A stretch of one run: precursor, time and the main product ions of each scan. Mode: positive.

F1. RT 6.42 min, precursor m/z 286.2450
149.0353:56 177.0811:115 195.1789:58 223.2064:164 235.9685:60 242.1458:61 249.9962:78 254.2130:78 268.2576:603 269.1277:999

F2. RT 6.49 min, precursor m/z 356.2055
127.0848:344 152.1048:529 168.0743:160 204.0504:124 206.1622:89 238.1515:88 250.1513:727 286.1276:999 316.8535:86 356.2054:111

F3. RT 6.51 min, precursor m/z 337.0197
98.9831:55 141.0681:132 151.0135:207 159.0783:89 163.0134:260 175.0131:195 181.0236:45 187.0129:42 227.0436:175 337.0192:999

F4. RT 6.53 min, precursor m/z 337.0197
163.0907:260 261.2712:113 273.3047:198 277.0688:161 279.0167:296 291.2813:147 301.2297:238 302.1192:135 307.0052:113 319.2179:999

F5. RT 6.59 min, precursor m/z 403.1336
226.2250:255 329.2395:321 345.0523:349 368.2729:192 371.2836:198 373.2582:269 384.3779:191 385.2825:999 386.2368:313 388.2092:230

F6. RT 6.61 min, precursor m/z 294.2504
113.0695:42 142.0956:102 154.0954:999 195.1464:463 224.1726:348 277.0737:52 294.2502:717

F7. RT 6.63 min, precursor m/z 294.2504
154.0160:295 195.2056:114 224.1542:999 262.1875:55 276.2554:105 277.1724:73

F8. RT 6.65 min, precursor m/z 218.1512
127.0932:89 148.1602:123 155.9861:117 157.0104:301 158.1619:333 158.9570:143 176.9827:409 187.0960:219 200.1120:656 201.1216:999

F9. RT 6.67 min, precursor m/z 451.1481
377.4209:45 387.2310:514 391.1021:105 393.3109:55 394.3181:110 395.1589:999 407.9886:49 414.4757:53 433.1118:539 434.1839:81

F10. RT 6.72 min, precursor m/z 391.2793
113.0816:278 148.9433:882 166.9770:159 261.1809:242 279.1052:999 373.1809:41 374.1708:105

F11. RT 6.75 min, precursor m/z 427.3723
101.0584:577 111.0426:999 129.0529:631 147.0634:74 269.2043:45

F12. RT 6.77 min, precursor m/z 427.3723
128.9975:127 269.1339:999 287.1575:218 409.2430:56 410.2787:52

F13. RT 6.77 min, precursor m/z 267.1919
105.0322:78 179.0327:100 209.9116:76 213.1606:53 224.9757:810 227.9221:999 237.9174:289 249.1812:144 267.1903:225

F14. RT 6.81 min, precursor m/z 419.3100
85.0477:79 127.0373:440 148.9799:93 265.3099:44 275.0428:999 293.1079:523 358.9079:62 384.3483:89 401.1514:228 402.2307:78

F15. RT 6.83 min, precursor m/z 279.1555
149.0053:162 161.0792:59 167.0429:197 195.0918:65 204.9755:999 223.1010:79 237.0720:63 251.2253:80 261.1506:635 262.1021:82

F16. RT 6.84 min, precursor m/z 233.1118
105.0323:9 163.0730:15 173.1299:8 187.1445:10 193.0192:11 205.0978:29 215.0822:9 215.1019:9 215.1398:18 233.1114:999

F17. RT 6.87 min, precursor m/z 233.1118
131.1766:85 147.9832:89 161.1952:82 163.0993:215 177.1005:128 187.1167:121 191.0532:145 205.1942:183 215.2510:999 216.0707:129

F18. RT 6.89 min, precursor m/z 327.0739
175.0656:78 251.0746:999 267.1144:53 281.1504:60 291.1811:50 309.2480:183 310.3301:45

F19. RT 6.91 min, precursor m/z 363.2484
99.1242:442 148.9878:253 247.0923:999 265.0767:284 303.0124:108 304.9708:48 317.3316:44 345.2272:376 346.1712:101

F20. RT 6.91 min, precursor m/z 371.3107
101.0586:291 111.0426:757 116.9665:195 129.0529:648 138.9910:122 147.0631:121 195.0333:999 268.2598:369 285.0053:106 361.9558:117

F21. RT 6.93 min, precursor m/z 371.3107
128.9867:238 147.0060:239 241.0890:310 259.1546:999 268.3009:114 313.3192:47 353.2211:100 354.2233:47 355.0748:176

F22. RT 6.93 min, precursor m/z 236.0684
105.0320:120 171.8680:634 189.8782:999 194.8834:158 199.8736:306 208.0795:85 212.8936:960 218.1489:100 222.8895:281 227.9221:233

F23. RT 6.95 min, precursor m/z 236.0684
158.9565:999 175.9256:369 180.2010:133 191.0992:174 193.9511:161 195.0117:308 196.0132:183 208.1290:160 218.1465:833 219.1266:489

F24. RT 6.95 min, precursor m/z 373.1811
101.0583:69 111.0425:335 129.0528:89 169.0834:187 187.0937:999 227.1243:96 373.1803:218

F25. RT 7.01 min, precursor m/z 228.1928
175.0759:334 193.0790:756 210.1557:136 211.0654:999

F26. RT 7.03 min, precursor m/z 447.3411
141.0788:739 289.0599:952 307.2084:593 387.2905:192 388.3527:148 391.0634:160 429.1443:560 430.1205:250 431.1246:999 438.8043:243

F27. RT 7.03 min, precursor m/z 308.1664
224.9756:89 229.9201:67 238.0762:999 238.1516:67 247.0691:70 266.9853:149 267.9354:134 290.1703:50

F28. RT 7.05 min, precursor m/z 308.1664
208.0682:68 233.2110:104 238.1025:999 247.1963:490 248.1324:59 264.1845:87 267.1405:114 272.2252:65 290.2165:244 291.2704:225

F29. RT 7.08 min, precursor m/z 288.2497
106.0848:999 177.0649:77 178.0682:219 227.1971:416 270.2392:58 288.2496:50

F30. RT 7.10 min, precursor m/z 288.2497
106.0949:999 178.1382:53 226.2805:48 227.2531:319 228.9062:52 253.2761:45 270.3066:140 271.1988:273

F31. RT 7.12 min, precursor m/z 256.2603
159.0139:62 174.1426:88 196.1332:86 212.2489:65 215.0113:149 216.0002:70 220.2367:90 238.1736:999 239.1033:464 239.9969:454

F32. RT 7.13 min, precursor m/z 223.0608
105.0322:278 145.0627:39 164.9554:48 205.0985:24 205.1555:18 207.0293:419 209.0086:258 223.0607:999

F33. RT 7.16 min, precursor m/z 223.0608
177.0342:148 205.1632:127 207.0029:999 209.0423:41

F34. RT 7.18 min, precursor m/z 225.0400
105.0321:999 109.0997:97 147.0419:427 165.0523:188 166.9548:311 184.8865:83 197.0931:163 207.0774:321 209.0256:402 211.0053:221

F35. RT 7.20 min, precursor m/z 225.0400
81.0726:71 99.0434:44 137.0361:43 146.9739:66 179.0112:183 189.1707:198 197.1831:60 207.0962:999 208.9504:621 210.9284:49

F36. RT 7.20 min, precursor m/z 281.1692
104.9911:17 105.0322:140 109.1000:9 161.0575:10 182.1151:27 245.0928:10 249.0629:25 263.1027:20 263.1960:15 281.1685:999

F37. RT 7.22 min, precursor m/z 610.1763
149.0426:465 221.0809:555 239.0914:266 266.9948:153 281.0468:374 285.0054:999 299.0570:417 344.9708:166 355.0648:973 400.9779:269

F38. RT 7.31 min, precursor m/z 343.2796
105.0322:909 138.9910:270 143.0084:393 175.1097:258 240.2286:999 265.9360:240 284.0519:218 287.0639:230 303.1511:208 320.8498:617

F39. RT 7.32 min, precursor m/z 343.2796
119.0850:169 231.1120:665 240.2021:609 243.0612:999 283.2293:104 287.0840:204 299.1139:206 311.0983:87 325.2329:767 326.3245:188

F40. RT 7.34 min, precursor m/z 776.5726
310.1216:77 591.6582:999 604.8409:85 686.0721:90 714.2472:151 732.2988:211 745.7278:124 750.0087:72 758.5322:245 759.5356:141

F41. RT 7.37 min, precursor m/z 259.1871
105.0322:198 173.1306:83 175.1073:84 197.7816:67 198.1823:138 199.1072:76 203.0589:999 231.9202:102 241.1181:141 241.1535:133

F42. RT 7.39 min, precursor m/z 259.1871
147.0251:373 175.1466:63 195.0258:79 199.0792:120 215.9281:70 227.1626:96 229.1740:136 231.2682:101 241.2161:999 242.0576:155

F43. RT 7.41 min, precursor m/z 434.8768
210.9226:107 212.9152:47 320.9949:305 322.8902:999 324.9049:338 378.0493:79

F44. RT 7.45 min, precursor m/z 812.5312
207.9669:954 605.5510:847 627.6420:718 712.3862:64 714.6975:310 725.5219:999 727.2958:64 777.8591:47 789.9070:58 794.4259:107

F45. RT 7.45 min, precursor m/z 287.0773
97.0036:52 177.0648:999 235.0484:109 287.0777:309

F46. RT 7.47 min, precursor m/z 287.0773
177.0361:999 214.9894:44 225.0511:56 228.9987:79 245.1299:79 251.1085:63 255.1551:78 269.2371:491 270.2605:109

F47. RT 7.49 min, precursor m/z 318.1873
113.0292:54 204.9810:45 212.1769:48 229.8267:112 258.1596:88 261.2472:90 262.0866:72 277.1066:51 300.3180:500 301.2241:999

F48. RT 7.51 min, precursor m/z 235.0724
105.0051:121 149.1561:70 161.1513:133 175.1182:142 191.2030:123 193.0704:650 199.1122:67 207.1661:163 217.1651:999 217.8979:60

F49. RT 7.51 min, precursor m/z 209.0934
103.0529:283 120.9804:47 131.0474:913 138.9908:145 209.0930:999

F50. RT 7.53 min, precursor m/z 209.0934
131.0955:170 135.1157:56 139.0444:90 149.1749:141 151.1884:111 163.1847:132 167.0282:56 173.1300:56 191.1595:999 192.9507:121

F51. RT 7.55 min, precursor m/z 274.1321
128.0401:75 157.9757:85 159.1028:89 214.2226:166 228.2030:193 232.8275:51 238.9810:84 242.2850:50 256.1452:451 257.1517:999

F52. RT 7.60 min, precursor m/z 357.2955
105.0322:69 115.0374:322 185.0096:52 227.9219:238 237.9174:51 267.9639:296 316.8536:999 317.8563:52 326.8488:255 343.0764:109

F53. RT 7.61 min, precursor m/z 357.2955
113.0059:73 114.9686:309 132.9587:179 227.1550:104 245.0771:999 297.1054:109 339.0832:136 340.0586:77 341.0920:183

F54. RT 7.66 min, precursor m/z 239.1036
105.0312:385 133.0042:238 161.0215:367 177.1464:61 183.1270:145 193.1445:111 197.0565:77 203.1379:78 211.1618:98 221.0804:999

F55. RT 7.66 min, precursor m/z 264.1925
152.0684:896 222.9732:151 264.1919:999

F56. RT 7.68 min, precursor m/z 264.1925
105.0351:213 152.1553:255 164.1933:86 178.0901:73 218.1534:108 222.0907:116 222.9649:78 236.0727:128 246.1540:913 247.0664:999

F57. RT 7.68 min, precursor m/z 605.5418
95.0843:394 97.1000:224 109.0996:309 111.1156:131 121.0995:195 123.1154:154 135.1148:144 149.1301:95 265.2488:182 605.5413:999

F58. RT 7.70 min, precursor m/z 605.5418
265.2648:437 519.9096:379 531.4874:227 545.0629:576 546.2903:269 547.3284:440 549.2103:336 570.3866:249 587.2625:959 588.2859:999

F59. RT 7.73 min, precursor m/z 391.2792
71.0953:60 113.0826:288 148.9777:824 166.9471:184 261.0758:243 279.1200:999 373.3002:44

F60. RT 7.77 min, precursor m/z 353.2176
162.0978:839 244.1095:196 322.2565:63 335.2134:999 336.2643:45

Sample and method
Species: Homo sapiens
MS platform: LTQ Orbitrap Velos
Study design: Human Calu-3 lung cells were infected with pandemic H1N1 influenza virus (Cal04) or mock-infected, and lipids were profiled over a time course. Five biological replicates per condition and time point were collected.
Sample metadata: strain: Calu-3; treatment: mock infection; time: 24 h; method: lipidomics LC-MS/MS, positive mode, C18 column, LTQ Orbitrap Velos; material: cultured lung cells, lipid extract; extract: MPLEx chloroform/methanol, organic phase (lipids)
Data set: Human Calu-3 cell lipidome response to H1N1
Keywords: omics, lipidomics, H7N9
